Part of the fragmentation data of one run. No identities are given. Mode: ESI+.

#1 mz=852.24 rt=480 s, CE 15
strong (>30%): 70.06 78.73 84.08 120.08 129.10 722.02 754.53 772.03 785.57 790.96 797.16 802.57 807.06 812.66 820.01 822.95 823.50 830.26 832.85 839.02 845.85 848.47

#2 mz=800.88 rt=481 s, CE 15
strong (>30%): 84.04 120.08 136.07 136.21 136.42 662.64 708.94 711.35 771.92 776.19 785.06 787.37 788.21 790.53 795.59 797.10 798.37
medium (5-30%): 184.75 693.33 728.72 756.29 762.50

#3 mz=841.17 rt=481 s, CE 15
strong (>30%): 50.15 50.38 50.46 62.87 72.29 86.79 147.39 170.40 248.24 748.48 771.79 778.00 778.33 788.96 797.65 799.07 802.87 806.06 810.38 814.27 814.57 836.32

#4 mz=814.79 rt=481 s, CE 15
strong (>30%): 84.08 109.36 110.07 120.08 122.78 129.10 136.07 682.07 688.30 700.23 711.59 757.67 786.18 790.64 791.28 802.43 805.77 807.29 808.21 809.06 812.29 812.37

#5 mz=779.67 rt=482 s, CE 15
strong (>30%): 70.06 86.09 105.02 105.14 120.08 129.10 136.07 162.32 572.97 680.70 716.93 730.38 737.36 738.08 759.67 760.30 766.30 769.36 774.36 777.25 779.66 779.69

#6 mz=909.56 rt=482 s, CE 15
strong (>30%): 86.09 113.79 136.07 718.97 794.00 815.72 822.81 838.18 855.04 870.30 872.95 879.69 879.94 885.88 894.78 896.49 896.87 902.65 904.91 905.02 907.98 909.58

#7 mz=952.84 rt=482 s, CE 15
strong (>30%): 62.44 869.84 872.17 888.30 889.21 889.98 915.93 919.69 926.75 934.07 934.82 935.09 939.45 943.72 949.84 951.11 952.50 952.52 952.77 952.90 953.13 953.19

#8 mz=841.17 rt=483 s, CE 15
strong (>30%): 84.08 86.10 129.11 661.75 739.80 767.16 799.97 804.40 807.44 811.09 824.51 825.02 825.91 826.40 829.09 832.10 835.67 837.86 838.39 841.10 841.45 841.57

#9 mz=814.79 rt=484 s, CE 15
strong (>30%): 84.08 86.10 120.08 129.11 136.08 566.98 639.09 728.03 733.08 737.01 751.17 760.66 772.18 776.04 779.59 783.23 792.27 796.22 798.45 804.20 811.39 811.53

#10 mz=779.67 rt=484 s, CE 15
strong (>30%): 84.08 86.10 110.07 120.08 129.11 136.08 620.99 648.80 709.54 714.55 724.89 727.50 743.10 757.53 757.91 760.63 768.09 768.42 775.25 775.35 776.49 779.80

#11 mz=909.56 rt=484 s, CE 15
strong (>30%): 758.68 774.96 780.50 790.34 797.52 803.61 803.90 817.07 823.52 831.73 835.58 841.19 854.30 862.77 898.81 903.33 903.35 903.82 904.42 907.10 907.66 909.86

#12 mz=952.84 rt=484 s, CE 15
strong (>30%): 84.08 129.11 774.34 828.53 839.59 888.54 888.91 899.01 915.12 915.48 921.45 925.13 936.80 937.70 944.43 948.46 949.22 949.65 950.45 950.73 952.44 953.18

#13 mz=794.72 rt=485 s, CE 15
strong (>30%): 51.31 55.09 56.28 58.10 59.29 61.88 62.80 64.20 83.01 94.94 97.06 100.98 120.08 129.11 136.08 137.20 158.32 170.24 187.01 536.17 729.35 776.96

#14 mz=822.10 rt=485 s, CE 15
strong (>30%): 84.08 86.10 111.02 120.08 129.10 136.08 590.56 632.36 664.77 698.32 719.86 748.85 749.47 768.05 774.75 802.88 804.34 809.73 815.13 815.21 815.65 821.92

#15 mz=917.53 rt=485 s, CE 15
strong (>30%): 86.10 688.73 706.50 738.55 739.00 800.20 811.43 870.77 872.72 884.44 886.43 888.29 893.42 895.93 896.49 900.36 900.54 906.07 912.63 917.25 917.60 917.79

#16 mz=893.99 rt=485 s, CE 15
strong (>30%): 129.11 136.08 804.32 825.01 825.78 834.28 840.22 847.48 872.48 874.37 876.05 881.35 889.50 891.65 892.49 893.67 893.92 894.05 894.10
medium (5-30%): 717.45 759.01 893.80

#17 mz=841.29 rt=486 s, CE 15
strong (>30%): 84.08 86.10 117.32 120.08 129.10 136.08 145.54 147.86 637.81 784.03 791.89 800.09 802.78 806.70 812.53 814.96 835.98 839.74 841.03 841.28 841.39 841.44

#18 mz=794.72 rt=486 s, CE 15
strong (>30%): 70.07 84.08 86.10 110.07 120.08 129.11 649.28 717.44 739.33 745.10 755.47 762.49 765.87 770.40 776.26 779.43 781.84 783.75 784.24 784.67 789.86 794.94

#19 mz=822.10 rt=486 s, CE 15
strong (>30%): 84.08 120.08 129.11 136.08 529.58 682.70 688.65 704.59 729.98 734.12 751.10 774.64 781.30 785.12 790.36 793.09 800.97 802.95 803.07 806.18 820.48 821.99

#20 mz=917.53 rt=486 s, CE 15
strong (>30%): 129.11 135.01 204.97 779.12 808.03 810.31 816.26 823.95 834.90 840.49 844.90 847.30 848.84 855.39 870.41 883.79 902.18 907.59 911.11 912.94 914.00 917.16

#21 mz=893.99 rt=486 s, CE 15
strong (>30%): 86.10 129.10 784.50 799.96 839.13 841.55 853.77 864.30 869.51 871.81 872.76 884.03 886.25 886.61 891.00 891.92 892.07 893.92 894.17 894.21 894.24 894.30

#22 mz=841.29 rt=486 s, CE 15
strong (>30%): 84.08 86.10 120.08 129.11 327.90 710.06 717.45 743.37 749.65 769.43 802.25 807.65 808.54 812.85 813.12 814.19 837.76 838.56 839.47 839.72 841.25 841.52

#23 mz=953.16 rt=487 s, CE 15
strong (>30%): 51.61 65.84 67.22 72.87 84.60 85.32 98.26 137.95 190.05 256.56 779.95 792.72 812.85 854.00 876.54 883.03 893.55 933.52 939.26 941.92 947.51 953.52

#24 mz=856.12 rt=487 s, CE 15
strong (>30%): 86.10 129.11 572.07 701.15 717.32 719.58 773.33 797.75 800.77 816.51 820.13 821.12 823.45 828.72 836.33 837.78 840.39 842.28 845.75 850.62 850.90 854.40

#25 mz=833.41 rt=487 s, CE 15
strong (>30%): 72.08 86.10 120.08 136.08 724.16 740.43 755.99 756.39 758.71 774.68 776.95 781.27 793.90 797.02 797.97 810.87 814.31 815.67 817.00 818.25 822.13 822.82

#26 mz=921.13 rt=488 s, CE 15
strong (>30%): 69.68 92.71 120.08 129.10 695.77 813.00 845.45 845.61 851.71 857.62 878.32 888.07 897.83 900.93 904.85 919.31 919.45 920.91 921.12 921.48
medium (5-30%): 877.33 893.89

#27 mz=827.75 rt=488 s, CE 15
strong (>30%): 84.08 86.10 93.67 110.07 120.08 129.11 136.08 690.75 705.51 707.63 728.56 751.36 778.27 784.67 793.26 797.39 800.01 811.99 813.21 813.23 813.80 815.72

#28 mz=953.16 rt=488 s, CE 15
strong (>30%): 86.10 129.11 812.97 825.26 827.62 838.51 888.15 902.31 902.41 905.98 923.54 941.79 949.03 950.57 952.85 952.86 953.14 953.17 953.26 953.32 953.39 953.51

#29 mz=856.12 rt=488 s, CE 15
strong (>30%): 68.61 86.10 126.91 129.11 136.08 638.05 710.99 730.76 733.61 740.86 760.83 782.83 790.46 797.42 799.92 822.89 839.64 846.67 850.97 853.04 853.72 855.92

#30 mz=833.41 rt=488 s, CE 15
strong (>30%): 86.10 120.08 129.10 136.08 239.40 664.67 682.89 683.38 684.38 744.69 769.04 777.56 788.16 796.09 797.70 807.81 810.89 814.29 817.56 822.90 833.20 833.80

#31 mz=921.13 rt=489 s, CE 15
strong (>30%): 86.10 110.07 120.08 692.70 733.09 851.45 860.84 870.72 877.15 877.35 884.24 894.26 897.93 901.18 912.88 915.74 916.60 920.97 921.23 921.31 921.40 921.47

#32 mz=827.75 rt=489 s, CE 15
strong (>30%): 84.08 86.10 120.08 136.08 418.35 683.29 716.19 742.23 766.42 770.25 771.86 774.18 774.56 776.13 808.70 809.54 810.41 813.86 817.30 819.94 822.78 825.48

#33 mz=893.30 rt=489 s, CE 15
strong (>30%): 51.77 54.60 56.67 59.53 68.58 71.21 72.33 91.98 101.46 103.07 108.50 121.35 129.11 755.70 785.70 827.76 844.81 852.69 859.78 866.88 872.65 888.66

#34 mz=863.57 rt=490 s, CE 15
strong (>30%): 84.08 120.08 136.08 729.32 741.43 760.10 787.18 790.02 795.09 796.20 798.41 806.74 811.95 815.47 828.13 838.34 846.06 848.89 852.48 859.40 861.92 863.53

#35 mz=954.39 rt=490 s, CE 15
strong (>30%): 163.56 209.45 713.27 850.31 889.76 900.53 908.50 913.12 921.54 922.57 926.96 928.31 929.89 936.40 941.34 945.29 948.29 949.33 951.90 954.23 954.29 954.51

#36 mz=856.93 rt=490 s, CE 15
strong (>30%): 86.10 120.08 129.10 697.42 714.44 742.18 750.46 772.62 778.55 784.35 799.97 804.94 806.43 816.03 823.92 825.24 834.66 838.91 850.67 851.32 854.79 856.70

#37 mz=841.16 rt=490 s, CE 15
strong (>30%): 84.08 120.08 129.10 225.98 715.53 746.06 751.35 759.42 766.26 793.20 808.70 809.27 814.62 824.51 826.90 830.09 831.88 832.74 840.93 840.99 841.18 841.45

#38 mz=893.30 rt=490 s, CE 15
strong (>30%): 70.07 84.08 116.97 120.08 129.11 280.66 786.04 787.33 799.66 802.64 836.30 851.91 858.65 869.12 870.84 879.36 883.69 886.89 890.18 893.36 893.40 893.70

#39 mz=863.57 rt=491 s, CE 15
strong (>30%): 84.08 110.07 120.08 129.11 136.08 621.89 651.60 729.42 786.24 802.99 803.61 833.95 834.86 855.61 856.00 856.20 859.34 859.65 861.67 861.96 863.43 863.47

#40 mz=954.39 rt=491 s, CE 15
strong (>30%): 129.11 725.07 835.68 851.72 859.29 912.00 923.07 924.21 926.46 928.23 937.22 945.95 949.51 950.12 950.24 952.20 952.30 952.54 954.14 954.16 954.51 954.69

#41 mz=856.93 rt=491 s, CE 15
strong (>30%): 70.07 86.10 110.07 120.08 129.11 136.08 730.39 750.26 765.88 766.23 783.95 798.49 798.54 802.55 804.16 836.95 846.17 847.13 847.50 850.70 852.19 853.89

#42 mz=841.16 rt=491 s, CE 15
strong (>30%): 84.05 84.08 86.10 120.08 129.10 746.15 777.80 783.81 791.88 792.56 809.24 815.64 819.21 823.65 823.95 828.39 832.76 835.97 838.80 839.55 841.17 841.35

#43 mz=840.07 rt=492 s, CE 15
strong (>30%): 53.41 54.39 68.10 69.48 76.59 85.26 86.40 89.68 93.11 95.75 96.91 120.08 129.35 150.17 719.32 774.24 792.95 794.43 809.25 811.02 819.35 820.48

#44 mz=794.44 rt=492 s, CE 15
strong (>30%): 84.05 84.08 86.10 104.19 120.08 129.10 136.08 707.02 722.41 732.99 741.22 753.90 755.77 765.93 770.31 770.85 778.88 782.95 784.27 794.39
medium (5-30%): 732.80 790.63

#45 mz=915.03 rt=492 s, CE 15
strong (>30%): 86.10 662.01 744.51 788.91 794.66 802.41 819.90 845.95 859.61 870.02 883.85 886.37 891.16 895.47 896.42 900.00 902.23 904.67 906.61 907.16 910.84 912.83

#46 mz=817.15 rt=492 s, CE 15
strong (>30%): 84.08 120.08 129.11 695.10 727.29 739.46 740.23 743.32 745.73 746.10 746.41 749.36 757.04 757.34 770.89 782.20 789.54 794.75 795.68 804.83 805.94 808.21

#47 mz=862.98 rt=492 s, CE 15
strong (>30%): 70.07 86.10 120.08 129.11 159.10 611.32 616.60 771.70 773.59 775.40 793.12 793.84 807.32 809.45 811.35 821.66 830.77 832.05 832.39 853.39 863.07 863.16

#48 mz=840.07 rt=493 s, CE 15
strong (>30%): 84.08 86.10 120.08 129.11 136.08 232.45 681.36 792.88 804.12 805.39 811.96 820.70 823.33 828.17 828.77 830.13 831.19 836.77 837.12 837.75 838.23 838.53

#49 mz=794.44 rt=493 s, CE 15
strong (>30%): 70.07 84.08 86.10 110.07 120.08 129.11 136.08 531.44 688.39 717.44 724.12 745.55 756.40 765.56 770.84 772.06 774.47 782.54 787.43 789.44 792.84 794.77

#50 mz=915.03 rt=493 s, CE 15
strong (>30%): 86.10 120.08 129.11 147.38 679.39 748.96 808.45 849.06 854.51 856.14 864.78 873.81 882.31 889.23 909.84 910.37 910.91 911.54 911.60 914.76 915.00 915.39

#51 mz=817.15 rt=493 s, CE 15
strong (>30%): 84.08 86.10 110.07 120.08 129.10 136.08 515.03 640.07 685.71 696.06 729.72 757.92 774.08 784.76 784.86 793.21 795.53 797.32 800.39 804.06 806.85 809.49

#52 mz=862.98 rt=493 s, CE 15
strong (>30%): 70.07 84.08 86.10 120.08 129.11 648.01 680.57 692.48 781.27 792.41 802.10 820.39 820.57 829.54 833.11 842.20 842.43 844.74 849.67 853.26 859.16 863.31

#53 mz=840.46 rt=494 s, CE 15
strong (>30%): 51.05 53.21 54.02 56.68 58.72 73.55 77.92 81.30 81.62 86.10 90.48 94.25 103.58 107.85 129.10 131.31 132.76 136.08 158.34 726.15 769.43 779.93

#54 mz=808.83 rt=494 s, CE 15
strong (>30%): 70.07 72.08 110.07 120.08 129.11 136.08 302.15 708.39 713.17 733.33 738.72 754.96 760.60 762.73 767.96 779.58 784.75 786.17 796.12 799.60 804.39 808.81

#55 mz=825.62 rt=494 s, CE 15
strong (>30%): 86.10 120.08 129.10 647.26 651.59 696.75 704.44 750.30 752.68 756.82 761.81 762.83 776.62 794.51 796.69 799.44 802.00 804.85 809.85 819.35 819.62 825.83

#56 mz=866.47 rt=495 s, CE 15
strong (>30%): 70.07 72.08 86.10 120.08 129.10 136.08 162.16 250.50 594.92 738.40 770.34 776.72 806.45 818.06 837.16 853.01 853.23 853.37 855.32 863.51 864.71 866.56

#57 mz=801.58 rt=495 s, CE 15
strong (>30%): 84.08 86.10 120.08 129.11 149.41 663.69 722.24 728.39 745.47 747.57 758.41 766.54 768.41 772.68 773.20 778.51 783.53 783.93 784.02 794.52 797.60 801.33

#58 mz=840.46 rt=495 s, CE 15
strong (>30%): 84.08 86.10 110.07 120.08 129.11 136.08 574.88 701.22 757.44 766.63 787.62 789.97 802.51 805.74 807.68 824.45 824.51 829.54 838.53 840.21 840.52 840.76

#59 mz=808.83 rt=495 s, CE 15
strong (>30%): 70.07 86.10 120.08 129.11 136.08 266.69 616.23 690.77 709.99 725.56 730.12 760.63 769.61 776.54 789.92 790.37 792.79 794.97 801.50 803.03 803.86 808.67

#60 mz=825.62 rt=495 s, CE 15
strong (>30%): 70.07 84.08 86.10 120.08 129.11 149.19 704.33 714.71 759.42 759.87 762.26 770.36 770.99 773.77 797.21 809.54 814.47 815.39 821.57 821.74 822.16 825.37

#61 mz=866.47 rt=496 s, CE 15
strong (>30%): 70.07 84.08 86.10 120.08 129.10 136.08 710.38 717.73 759.20 766.88 787.12 800.23 813.58 815.14 823.22 830.16 836.27 839.82 844.73 845.47 851.95 866.12

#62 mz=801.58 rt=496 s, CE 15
strong (>30%): 70.07 84.08 86.10 120.08 129.11 136.08 583.33 711.82 717.93 718.16 725.69 733.31 754.97 755.98 763.72 767.88 772.89 777.00 777.19 793.85 795.43 801.90

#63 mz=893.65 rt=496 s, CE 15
strong (>30%): 54.97 77.06 84.12 90.60 94.15 96.30 113.34 120.08 143.63 178.52 283.36 790.84 799.59 821.66 822.13 849.91 854.68 866.44 867.47 870.34 882.65 893.94

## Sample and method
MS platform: Waters SYNAPT G2-S
